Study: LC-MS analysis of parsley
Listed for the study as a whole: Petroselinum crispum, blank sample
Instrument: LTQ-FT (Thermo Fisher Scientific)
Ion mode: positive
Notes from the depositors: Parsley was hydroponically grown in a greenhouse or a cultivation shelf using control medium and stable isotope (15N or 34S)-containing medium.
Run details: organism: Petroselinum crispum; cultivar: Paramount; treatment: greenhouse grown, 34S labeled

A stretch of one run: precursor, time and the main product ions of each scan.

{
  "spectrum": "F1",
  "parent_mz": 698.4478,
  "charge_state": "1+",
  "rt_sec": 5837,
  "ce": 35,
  "productMz": [307.173, 391.305, 409.085, 483.385, 501.432, 519.494, 627.400, 645.392, 662.775, 663.490, 680.381],
  "h": [50, 32, 61, 141, 999, 103, 59, 399, 68, 41, 47]
}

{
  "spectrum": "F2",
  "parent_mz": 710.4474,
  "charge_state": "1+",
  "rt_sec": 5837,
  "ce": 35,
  "productMz": [292.066, 307.205, 322.394, 354.201, 356.428, 387.313, 395.434, 419.324, 433.275, 434.470, 435.273, 453.854, 455.500, 479.217, 486.470, 494.470, 495.333, 496.848, 499.386, 503.463, 507.813, 513.350, 589.493, 592.695, 597.602, 598.594, 608.374, 613.360, 618.746, 621.557, 632.038, 653.180, 663.592, 678.508, 691.640, 692.577],
  "h": [158, 401, 149, 402, 363, 222, 167, 186, 157, 158, 158, 192, 237, 175, 331, 358, 222, 175, 239, 157, 227, 999, 159, 360, 988, 763, 251, 209, 223, 498, 150, 150, 414, 597, 158, 594]
}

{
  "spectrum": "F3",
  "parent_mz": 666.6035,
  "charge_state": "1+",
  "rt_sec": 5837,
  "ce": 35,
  "productMz": [221.060, 223.031, 235.147, 283.013, 303.090, 324.025, 325.353, 346.366, 363.295, 371.171, 399.239, 408.481, 409.105, 446.476, 451.002, 456.443, 464.223, 467.676, 469.133, 477.709, 498.264, 525.934, 536.305, 548.455, 552.664, 570.494, 576.419, 583.238, 590.346, 606.669, 609.892, 621.276, 625.323, 635.469, 648.399, 649.727],
  "h": [161, 104, 132, 104, 105, 113, 214, 118, 161, 95, 113, 285, 197, 113, 304, 119, 223, 95, 101, 137, 245, 246, 152, 202, 161, 108, 171, 96, 122, 171, 243, 151, 110, 209, 999, 431]
}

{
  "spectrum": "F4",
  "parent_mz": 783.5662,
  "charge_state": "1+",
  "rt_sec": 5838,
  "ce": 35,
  "productMz": [234.876, 265.959, 277.767, 278.955, 280.003, 308.882, 323.043, 324.120, 336.804, 367.053, 438.863, 507.228, 513.537, 544.101, 545.135, 558.167, 573.004, 583.584, 584.859, 586.076, 593.167, 601.491, 612.011, 617.461, 621.583, 640.089, 651.496, 653.557, 654.986, 709.395, 745.556, 747.424, 759.525, 764.693, 765.426, 766.642],
  "h": [290, 210, 115, 225, 71, 162, 114, 109, 76, 98, 107, 86, 113, 270, 111, 106, 88, 84, 305, 999, 423, 126, 106, 133, 136, 75, 84, 70, 77, 147, 80, 289, 161, 84, 587, 187]
}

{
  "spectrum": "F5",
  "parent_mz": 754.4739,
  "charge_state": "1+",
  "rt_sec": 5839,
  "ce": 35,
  "productMz": [229.241, 329.210, 368.137, 428.953, 435.143, 437.186, 475.277, 482.992, 484.418, 500.531, 502.556, 511.838, 530.556, 539.372, 540.395, 545.253, 555.552, 557.269, 558.486, 576.245, 593.289, 597.177, 639.359, 643.506, 681.240, 695.587, 696.864, 697.575, 701.557, 707.960, 719.205, 720.163, 726.765, 736.597, 737.290, 741.503],
  "h": [102, 84, 96, 84, 95, 76, 67, 77, 138, 73, 98, 164, 75, 278, 206, 86, 127, 165, 999, 114, 647, 73, 99, 171, 161, 87, 186, 70, 93, 84, 172, 221, 105, 282, 302, 132]
}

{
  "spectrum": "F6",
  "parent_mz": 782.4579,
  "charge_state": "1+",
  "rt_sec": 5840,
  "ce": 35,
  "productMz": [221.187, 234.888, 265.234, 279.096, 308.926, 322.887, 367.077, 411.140, 454.840, 543.202, 585.030, 746.965],
  "h": [35, 135, 49, 177, 60, 127, 86, 87, 40, 133, 999, 38]
}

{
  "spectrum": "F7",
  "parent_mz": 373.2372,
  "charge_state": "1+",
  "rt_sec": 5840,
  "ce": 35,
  "productMz": [118.834, 150.988, 175.092, 177.141, 183.134, 224.969, 231.014, 237.283, 246.969, 255.244, 257.086, 283.320, 284.314, 291.356, 295.253, 299.285, 303.200, 311.039, 313.388, 327.158, 328.967, 330.375, 331.237, 337.091, 343.667, 345.119, 354.384, 355.264, 356.000, 356.997],
  "h": [111, 132, 39, 42, 62, 59, 45, 46, 46, 41, 67, 131, 34, 38, 115, 81, 93, 75, 69, 40, 61, 39, 51, 32, 79, 77, 275, 999, 118, 264]
}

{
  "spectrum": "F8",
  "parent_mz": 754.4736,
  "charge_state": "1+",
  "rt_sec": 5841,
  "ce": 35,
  "productMz": [293.314, 334.970, 377.462, 381.235, 389.218, 391.312, 415.235, 423.097, 466.507, 467.479, 489.564, 490.551, 530.434, 538.538, 540.365, 557.657, 558.438, 565.557, 566.915, 569.712, 575.567, 593.280, 604.003, 623.157, 625.404, 643.457, 655.378, 659.566, 666.269, 669.477, 684.273, 695.351, 702.523, 720.426, 737.115, 737.816],
  "h": [50, 65, 57, 52, 82, 50, 50, 69, 74, 87, 93, 114, 86, 70, 238, 136, 999, 91, 188, 116, 113, 488, 70, 96, 63, 72, 138, 96, 233, 85, 71, 93, 212, 235, 313, 56]
}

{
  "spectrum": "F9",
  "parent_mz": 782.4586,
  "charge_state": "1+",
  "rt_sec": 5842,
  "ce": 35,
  "productMz": [235.037, 265.085, 278.885, 309.125, 321.124, 323.004, 367.047, 410.987, 542.956, 585.032, 746.510, 764.755],
  "h": [148, 91, 139, 43, 31, 179, 74, 66, 86, 999, 63, 65]
}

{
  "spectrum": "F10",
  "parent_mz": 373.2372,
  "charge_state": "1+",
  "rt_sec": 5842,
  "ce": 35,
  "productMz": [120.933, 167.166, 171.134, 205.011, 213.265, 229.146, 237.260, 252.967, 255.055, 291.059, 299.054, 309.233, 310.937, 327.339, 329.298, 331.320, 337.118, 341.155, 343.319, 345.414, 346.378, 354.296, 355.300, 357.059],
  "h": [119, 31, 49, 55, 32, 137, 71, 70, 47, 56, 92, 49, 30, 48, 40, 87, 87, 91, 30, 51, 63, 439, 999, 61]
}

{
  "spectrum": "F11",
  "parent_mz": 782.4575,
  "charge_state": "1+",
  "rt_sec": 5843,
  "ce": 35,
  "productMz": [234.919, 264.816, 278.958, 309.030, 323.070, 367.118, 411.101, 542.913, 584.509, 585.186, 746.343, 747.065, 764.645],
  "h": [164, 59, 228, 73, 104, 125, 54, 109, 125, 999, 80, 39, 39]
}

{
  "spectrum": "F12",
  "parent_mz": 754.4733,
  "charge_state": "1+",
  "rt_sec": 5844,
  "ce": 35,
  "productMz": [255.311, 261.132, 262.076, 291.189, 303.143, 307.032, 309.202, 313.361, 334.926, 335.911, 403.142, 473.227, 484.546, 489.291, 498.416, 521.519, 533.362, 539.501, 540.303, 547.480, 557.447, 558.244, 558.848, 575.702, 576.433, 593.381, 629.398, 643.906, 659.662, 668.655, 681.517, 689.380, 695.400, 702.416, 721.458, 737.374],
  "h": [145, 85, 71, 85, 63, 142, 73, 91, 116, 114, 179, 73, 93, 66, 60, 102, 63, 134, 337, 75, 212, 999, 152, 131, 143, 532, 98, 110, 81, 72, 119, 82, 111, 83, 80, 166]
}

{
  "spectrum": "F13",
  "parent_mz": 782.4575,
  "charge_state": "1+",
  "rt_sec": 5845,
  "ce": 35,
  "productMz": [235.178, 236.112, 265.263, 278.923, 280.009, 281.024, 292.942, 308.899, 309.860, 322.918, 351.133, 353.043, 354.020, 366.939, 368.105, 412.028, 418.976, 456.296, 497.385, 499.928, 512.990, 541.584, 542.982, 544.106, 557.206, 585.091, 586.132, 593.313, 746.430, 747.508, 748.244, 752.694],
  "h": [266, 51, 35, 192, 53, 35, 36, 32, 54, 114, 41, 48, 42, 139, 127, 45, 31, 59, 40, 107, 41, 116, 159, 64, 34, 762, 999, 98, 60, 139, 48, 33]
}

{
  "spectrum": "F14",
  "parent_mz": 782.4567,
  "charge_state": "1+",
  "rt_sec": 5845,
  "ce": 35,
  "productMz": [235.010, 236.039, 263.107, 277.002, 278.326, 279.093, 280.024, 309.197, 322.986, 324.161, 367.250, 368.065, 410.840, 411.847, 413.959, 453.480, 457.131, 489.091, 543.143, 544.048, 585.169, 586.136, 593.152, 601.562, 617.173, 671.202, 723.321, 747.094, 748.060, 765.660],
  "h": [225, 67, 66, 113, 32, 178, 83, 65, 224, 69, 114, 44, 50, 73, 52, 30, 40, 38, 98, 114, 887, 999, 55, 36, 40, 34, 42, 69, 57, 123]
}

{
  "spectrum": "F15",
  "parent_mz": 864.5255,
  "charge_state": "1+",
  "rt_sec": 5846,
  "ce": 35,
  "productMz": [328.931, 341.335, 445.051, 452.366, 465.216, 494.055, 521.063, 549.189, 552.484, 568.424, 574.748, 613.547, 632.560, 647.504, 660.815, 665.192, 683.248, 690.509, 696.690, 720.722, 743.061, 766.336, 786.924, 787.641, 806.278, 817.765, 828.256, 829.368, 845.421, 846.774, 847.483],
  "h": [101, 227, 101, 115, 109, 131, 141, 72, 208, 86, 306, 79, 158, 101, 168, 138, 939, 79, 116, 162, 409, 132, 117, 145, 146, 80, 94, 146, 116, 999, 463]
}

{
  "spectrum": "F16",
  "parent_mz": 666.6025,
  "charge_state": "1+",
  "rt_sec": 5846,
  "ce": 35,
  "productMz": [196.047, 279.047, 284.172, 287.147, 311.346, 337.076, 407.842, 409.123, 417.294, 418.385, 425.156, 435.366, 438.282, 451.113, 452.456, 488.571, 490.102, 508.074, 522.176, 529.170, 533.140, 534.972, 535.610, 561.391, 579.498, 584.367, 592.534, 602.924, 605.311, 606.277, 617.562, 631.510, 634.882, 648.298, 648.948, 649.565],
  "h": [140, 325, 264, 316, 387, 156, 136, 217, 175, 188, 488, 247, 142, 374, 149, 219, 155, 131, 175, 158, 280, 343, 214, 354, 295, 188, 231, 312, 169, 305, 353, 999, 233, 703, 220, 461]
}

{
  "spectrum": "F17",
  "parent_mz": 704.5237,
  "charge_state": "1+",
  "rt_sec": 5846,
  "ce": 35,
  "productMz": [211.154, 240.112, 272.291, 273.296, 324.163, 342.052, 357.146, 407.869, 425.206, 426.518, 447.035, 454.237, 476.009, 491.262, 492.382, 493.534, 500.577, 505.302, 515.330, 519.759, 520.425, 522.334, 529.575, 539.233, 541.557, 563.362, 575.607, 587.168, 605.194, 645.499, 649.228, 651.269, 658.689, 660.888, 666.509, 685.656],
  "h": [110, 233, 118, 118, 152, 108, 96, 86, 194, 248, 205, 528, 102, 532, 999, 194, 91, 115, 94, 229, 211, 183, 103, 89, 136, 121, 361, 150, 78, 89, 307, 114, 127, 179, 95, 156]
}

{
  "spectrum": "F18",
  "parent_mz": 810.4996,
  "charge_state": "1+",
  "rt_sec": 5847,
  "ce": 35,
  "productMz": [286.962, 356.169, 363.260, 407.117, 420.375, 461.652, 486.093, 524.202, 529.406, 539.575, 542.979, 562.518, 567.242, 583.157, 589.056, 613.373, 627.323, 631.496, 648.440, 650.490, 660.399, 664.099, 665.457, 679.323, 682.350, 687.580, 690.421, 696.584, 719.272, 743.619, 749.922, 764.552, 774.218, 775.511, 792.535, 794.038],
  "h": [117, 306, 251, 248, 148, 108, 109, 189, 220, 98, 149, 99, 196, 200, 159, 797, 133, 108, 158, 169, 128, 129, 118, 102, 240, 149, 291, 161, 219, 178, 549, 279, 576, 311, 999, 308]
}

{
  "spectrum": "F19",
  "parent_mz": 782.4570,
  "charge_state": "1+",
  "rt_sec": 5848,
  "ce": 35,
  "productMz": [222.037, 234.917, 236.062, 264.965, 265.956, 277.054, 278.886, 280.045, 309.967, 322.836, 324.205, 351.076, 353.124, 367.226, 411.196, 412.032, 453.055, 455.209, 497.702, 499.234, 539.451, 542.973, 544.051, 557.627, 585.156, 586.180, 746.954, 747.908, 765.115],
  "h": [53, 167, 94, 60, 34, 51, 218, 139, 33, 167, 38, 39, 32, 75, 82, 83, 42, 59, 45, 41, 33, 88, 103, 60, 999, 873, 150, 91, 84]
}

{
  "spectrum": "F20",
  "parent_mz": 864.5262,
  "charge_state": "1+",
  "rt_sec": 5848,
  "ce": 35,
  "productMz": [400.380, 402.162, 451.268, 460.003, 465.763, 477.080, 483.355, 492.395, 501.587, 519.621, 555.494, 559.379, 563.674, 573.522, 574.988, 607.141, 622.276, 639.543, 665.177, 668.634, 678.502, 682.873, 684.626, 693.734, 706.382, 727.414, 743.258, 779.584, 789.461, 790.826, 804.413, 811.155, 822.910, 829.285, 845.767, 846.930],
  "h": [92, 123, 61, 119, 97, 309, 74, 56, 201, 166, 139, 83, 65, 83, 65, 163, 57, 118, 109, 70, 147, 560, 69, 156, 326, 172, 65, 57, 67, 66, 126, 70, 61, 148, 247, 999]
}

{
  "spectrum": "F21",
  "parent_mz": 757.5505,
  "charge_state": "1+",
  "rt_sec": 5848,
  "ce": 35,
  "productMz": [274.303, 283.107, 287.145, 299.070, 327.316, 336.324, 351.146, 437.307, 445.229, 448.460, 479.531, 488.360, 501.363, 502.974, 507.698, 525.434, 527.257, 528.585, 533.449, 542.073, 558.296, 559.652, 560.673, 574.158, 575.094, 584.428, 600.681, 651.735, 669.205, 669.989, 695.606, 697.573, 711.580, 713.553, 739.332, 740.265],
  "h": [147, 119, 337, 167, 135, 145, 106, 105, 142, 128, 293, 241, 268, 205, 142, 335, 103, 104, 214, 291, 122, 463, 160, 106, 114, 133, 109, 133, 260, 429, 239, 189, 343, 164, 999, 145]
}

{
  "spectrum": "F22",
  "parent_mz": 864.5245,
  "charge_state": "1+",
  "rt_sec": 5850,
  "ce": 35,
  "productMz": [252.833, 315.160, 354.311, 421.512, 501.430, 505.224, 629.476, 638.435, 641.656, 665.231, 682.395, 683.128, 715.228, 736.129, 743.185, 762.432, 783.957, 789.709, 828.897, 846.223, 846.978, 847.618],
  "h": [35, 39, 42, 33, 76, 74, 56, 53, 31, 122, 104, 224, 50, 32, 182, 87, 138, 52, 39, 77, 999, 262]
}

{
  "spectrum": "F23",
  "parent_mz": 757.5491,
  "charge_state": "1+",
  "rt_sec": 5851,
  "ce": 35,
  "productMz": [239.010, 284.257, 298.075, 305.204, 383.278, 408.761, 446.464, 459.230, 465.080, 466.270, 495.301, 497.533, 519.554, 522.395, 531.651, 535.278, 539.150, 544.280, 559.987, 577.499, 593.524, 607.534, 613.246, 615.107, 638.991, 653.870, 655.771, 671.612, 683.523, 693.568, 708.507, 711.424, 721.255, 736.545, 739.129, 740.250],
  "h": [179, 310, 146, 168, 252, 168, 189, 293, 255, 206, 136, 259, 275, 235, 441, 289, 167, 283, 663, 130, 352, 172, 336, 214, 275, 367, 160, 400, 246, 271, 137, 862, 439, 136, 999, 136]
}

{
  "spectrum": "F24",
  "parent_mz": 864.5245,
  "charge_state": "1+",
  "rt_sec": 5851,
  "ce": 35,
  "productMz": [309.287, 357.799, 409.086, 452.324, 453.330, 464.323, 465.429, 484.708, 505.452, 510.446, 519.932, 525.336, 527.372, 545.646, 550.995, 557.336, 566.488, 593.084, 611.177, 636.364, 640.750, 661.657, 666.175, 669.461, 684.004, 743.199, 760.466, 777.733, 778.734, 779.429, 807.541, 817.708, 829.790, 847.429, 848.144, 853.574],
  "h": [102, 59, 52, 62, 59, 52, 52, 62, 125, 143, 128, 66, 59, 69, 53, 70, 66, 146, 89, 82, 94, 62, 395, 145, 294, 91, 109, 97, 62, 78, 82, 96, 88, 552, 999, 181]
}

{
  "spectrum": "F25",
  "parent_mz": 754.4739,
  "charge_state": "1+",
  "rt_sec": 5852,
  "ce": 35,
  "productMz": [297.135, 335.191, 389.164, 415.307, 429.509, 447.397, 465.437, 488.097, 489.480, 533.700, 539.318, 557.425, 574.098, 575.528, 592.361, 593.176, 701.487, 707.189, 710.737, 718.715, 719.519, 736.033, 737.082],
  "h": [93, 34, 48, 32, 39, 52, 43, 33, 56, 36, 332, 999, 41, 136, 263, 33, 116, 35, 35, 64, 124, 85, 61]
}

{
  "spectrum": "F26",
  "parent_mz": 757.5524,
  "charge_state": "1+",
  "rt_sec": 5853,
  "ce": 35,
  "productMz": [261.216, 309.104, 322.353, 331.259, 337.076, 338.934, 359.090, 417.977, 423.507, 437.210, 470.909, 497.524, 501.562, 552.851, 554.627, 560.251, 577.328, 594.486, 601.476, 608.262, 616.490, 618.273, 623.281, 635.157, 637.429, 665.385, 669.578, 680.281, 682.453, 697.428, 711.366, 713.369, 715.917, 721.946, 739.350, 742.427],
  "h": [402, 293, 309, 294, 307, 325, 504, 450, 388, 333, 561, 479, 600, 325, 762, 791, 795, 833, 309, 293, 565, 323, 355, 580, 626, 293, 889, 574, 322, 680, 808, 308, 499, 708, 999, 498]
}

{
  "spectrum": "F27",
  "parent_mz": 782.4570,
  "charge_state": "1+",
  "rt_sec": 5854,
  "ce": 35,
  "productMz": [235.004, 236.237, 237.030, 248.864, 264.123, 265.264, 279.239, 310.938, 323.057, 348.326, 368.056, 409.091, 411.163, 412.768, 490.377, 498.980, 503.491, 517.429, 542.716, 544.108, 544.970, 565.091, 584.625, 585.240, 586.369, 587.205, 660.750, 721.470, 724.398, 725.694, 742.035, 743.271, 748.484, 749.264, 766.332, 767.023],
  "h": [241, 51, 86, 136, 46, 61, 271, 78, 285, 79, 112, 52, 84, 67, 62, 80, 67, 62, 68, 90, 100, 85, 122, 561, 772, 999, 64, 52, 80, 55, 72, 66, 72, 113, 244, 51]
}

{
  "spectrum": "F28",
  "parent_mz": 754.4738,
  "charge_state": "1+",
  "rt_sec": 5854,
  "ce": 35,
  "productMz": [297.213, 350.294, 403.021, 407.225, 445.547, 447.280, 459.535, 461.018, 465.340, 483.795, 489.529, 506.870, 513.490, 521.509, 529.398, 539.388, 543.883, 549.196, 557.348, 558.338, 574.489, 575.503, 592.243, 606.803, 619.482, 636.441, 651.655, 658.849, 676.511, 680.235, 701.297, 713.445, 719.307, 735.295, 736.173, 736.851],
  "h": [155, 39, 38, 55, 60, 80, 82, 44, 42, 43, 91, 61, 78, 40, 122, 472, 40, 42, 999, 37, 135, 175, 428, 36, 66, 35, 76, 45, 80, 35, 128, 36, 213, 116, 130, 51]
}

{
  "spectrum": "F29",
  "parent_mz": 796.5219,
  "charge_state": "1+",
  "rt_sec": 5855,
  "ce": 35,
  "productMz": [261.041, 309.306, 322.958, 360.333, 394.457, 402.323, 460.385, 461.081, 470.204, 474.078, 490.105, 501.425, 547.827, 559.736, 599.171, 611.519, 616.315, 618.721, 623.633, 634.179, 651.405, 662.905, 678.817, 684.415, 685.624, 698.229, 722.459, 727.215, 736.258, 737.543, 743.352, 761.577, 764.247, 769.458, 778.276, 778.958],
  "h": [312, 446, 164, 290, 264, 387, 219, 155, 211, 164, 164, 225, 278, 222, 558, 201, 460, 348, 229, 999, 167, 456, 202, 204, 184, 191, 641, 248, 174, 210, 512, 438, 206, 219, 881, 245]
}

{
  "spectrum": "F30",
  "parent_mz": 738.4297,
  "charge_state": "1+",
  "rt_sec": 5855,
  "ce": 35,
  "productMz": [221.278, 235.004, 264.879, 278.857, 309.092, 322.982, 366.938, 498.834, 540.596, 541.250, 702.030, 702.969, 719.457, 720.336],
  "h": [33, 249, 53, 203, 88, 111, 113, 122, 137, 999, 52, 103, 40, 49]
}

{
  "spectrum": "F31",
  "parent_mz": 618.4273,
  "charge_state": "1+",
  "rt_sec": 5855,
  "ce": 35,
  "productMz": [197.080, 199.114, 208.089, 209.054, 211.035, 223.022, 224.241, 225.248, 259.040, 265.292, 271.224, 283.053, 295.218, 315.279, 321.309, 347.215, 357.287, 361.119, 363.060, 373.358, 375.361, 376.231, 379.094, 385.384, 392.306, 393.215, 394.125, 450.339, 454.274, 538.084, 551.061, 564.931, 575.813, 582.393, 600.155, 600.981],
  "h": [81, 136, 83, 184, 259, 184, 105, 98, 183, 84, 92, 99, 130, 97, 118, 99, 79, 76, 270, 80, 322, 103, 95, 107, 281, 999, 475, 96, 82, 177, 85, 118, 90, 331, 862, 126]
}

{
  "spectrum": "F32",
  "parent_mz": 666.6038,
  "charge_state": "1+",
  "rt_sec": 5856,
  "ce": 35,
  "productMz": [217.816, 232.896, 239.900, 265.961, 277.215, 283.003, 293.331, 307.043, 337.326, 371.860, 380.065, 387.396, 399.329, 450.373, 493.162, 495.321, 508.326, 520.717, 523.316, 551.318, 574.101, 595.080, 603.691, 606.024, 606.959, 608.237, 620.449, 622.582, 630.209, 631.324, 638.352, 644.533, 647.909, 648.970, 649.798, 651.247],
  "h": [150, 183, 254, 181, 174, 324, 166, 455, 173, 143, 178, 290, 231, 567, 177, 167, 163, 150, 196, 224, 336, 318, 215, 183, 395, 299, 367, 145, 636, 228, 321, 351, 363, 999, 160, 156]
}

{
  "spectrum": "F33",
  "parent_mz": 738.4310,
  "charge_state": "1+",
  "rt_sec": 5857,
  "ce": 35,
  "productMz": [221.127, 235.066, 265.066, 278.988, 309.083, 323.042, 366.943, 499.155, 541.068, 702.379, 702.991, 719.576],
  "h": [59, 194, 66, 160, 67, 109, 130, 103, 999, 54, 38, 35]
}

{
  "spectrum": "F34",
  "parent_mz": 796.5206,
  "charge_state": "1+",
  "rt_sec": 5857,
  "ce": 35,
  "productMz": [279.104, 334.720, 354.937, 387.312, 417.330, 426.082, 490.373, 493.307, 496.119, 501.368, 502.190, 523.997, 525.582, 581.499, 584.770, 599.574, 610.571, 611.663, 624.263, 630.774, 634.388, 638.786, 645.469, 663.616, 678.063, 689.146, 692.829, 724.483, 735.459, 737.775, 750.227, 751.736, 753.600, 766.240, 778.405, 792.259],
  "h": [156, 336, 168, 190, 179, 245, 273, 146, 179, 306, 274, 213, 178, 388, 339, 137, 189, 232, 136, 221, 987, 307, 316, 221, 327, 168, 264, 274, 232, 336, 398, 189, 243, 356, 999, 179]
}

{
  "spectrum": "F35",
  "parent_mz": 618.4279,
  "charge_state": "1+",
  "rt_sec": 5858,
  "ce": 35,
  "productMz": [178.952, 183.209, 189.110, 193.047, 195.086, 209.073, 213.191, 221.244, 243.153, 257.113, 279.249, 281.345, 283.186, 294.111, 297.190, 301.181, 314.292, 319.241, 329.207, 340.420, 366.771, 374.176, 375.259, 376.290, 383.339, 392.003, 393.254, 394.285, 402.332, 430.076, 526.221, 569.152, 572.444, 582.373, 583.197, 600.476],
  "h": [88, 66, 72, 66, 70, 123, 130, 158, 73, 75, 113, 65, 78, 69, 122, 92, 90, 76, 68, 66, 107, 88, 95, 73, 72, 377, 999, 384, 90, 67, 84, 105, 76, 232, 105, 882]
}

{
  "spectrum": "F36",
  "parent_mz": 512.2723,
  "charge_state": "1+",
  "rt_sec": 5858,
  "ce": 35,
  "productMz": [266.138, 283.033, 286.936, 301.375, 308.307, 326.370, 333.283, 354.344, 356.950, 366.183, 379.223, 382.222, 383.264, 413.451, 452.193, 453.289, 456.779, 463.187, 465.205, 471.100, 482.727, 485.559, 493.652, 494.346, 495.342, 496.352],
  "h": [766, 258, 346, 327, 208, 240, 867, 224, 504, 374, 226, 170, 662, 364, 624, 846, 327, 188, 188, 294, 191, 155, 408, 999, 259, 241]
}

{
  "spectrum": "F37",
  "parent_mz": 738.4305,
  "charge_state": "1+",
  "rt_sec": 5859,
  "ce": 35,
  "productMz": [221.005, 235.023, 265.035, 279.044, 309.025, 322.997, 367.152, 410.999, 499.129, 541.079, 702.879],
  "h": [40, 172, 57, 153, 69, 104, 91, 31, 83, 999, 69]
}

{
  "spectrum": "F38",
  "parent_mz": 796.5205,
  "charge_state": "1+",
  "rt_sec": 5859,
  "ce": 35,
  "productMz": [282.229, 314.140, 320.256, 322.804, 392.986, 407.454, 416.804, 470.483, 474.200, 479.414, 509.495, 528.113, 530.004, 533.479, 550.320, 560.560, 577.672, 581.487, 592.472, 599.542, 634.305, 665.423, 692.803, 696.825, 706.251, 715.391, 725.500, 734.273, 735.375, 743.667, 748.566, 752.255, 760.992, 773.782, 778.236, 779.023],
  "h": [191, 88, 184, 81, 102, 94, 171, 89, 107, 88, 108, 113, 145, 158, 95, 107, 245, 347, 113, 81, 126, 101, 119, 94, 88, 171, 88, 114, 164, 484, 305, 120, 212, 196, 999, 112]
}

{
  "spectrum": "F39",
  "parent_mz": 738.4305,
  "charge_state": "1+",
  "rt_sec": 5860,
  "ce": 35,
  "productMz": [234.901, 235.968, 278.890, 280.056, 309.034, 323.045, 324.170, 367.038, 368.150, 499.049, 500.147, 541.039, 542.155, 702.241, 703.022, 703.893, 721.198],
  "h": [258, 54, 248, 75, 51, 168, 49, 129, 44, 132, 41, 999, 648, 49, 69, 54, 31]
}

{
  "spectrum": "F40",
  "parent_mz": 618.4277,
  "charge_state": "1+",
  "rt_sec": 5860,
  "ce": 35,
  "productMz": [175.107, 181.109, 204.260, 207.180, 209.157, 219.274, 221.120, 223.179, 235.271, 239.057, 253.226, 259.009, 265.211, 279.219, 285.151, 293.296, 301.352, 314.136, 335.266, 341.174, 345.320, 346.907, 374.340, 392.331, 393.235, 394.249, 414.257, 490.445, 506.362, 530.353, 550.663, 560.383, 565.042, 582.455, 588.500, 600.447],
  "h": [107, 124, 79, 118, 217, 90, 116, 166, 73, 212, 106, 103, 95, 111, 89, 70, 143, 105, 73, 82, 101, 92, 78, 675, 999, 619, 79, 76, 84, 75, 77, 158, 98, 222, 80, 831]
}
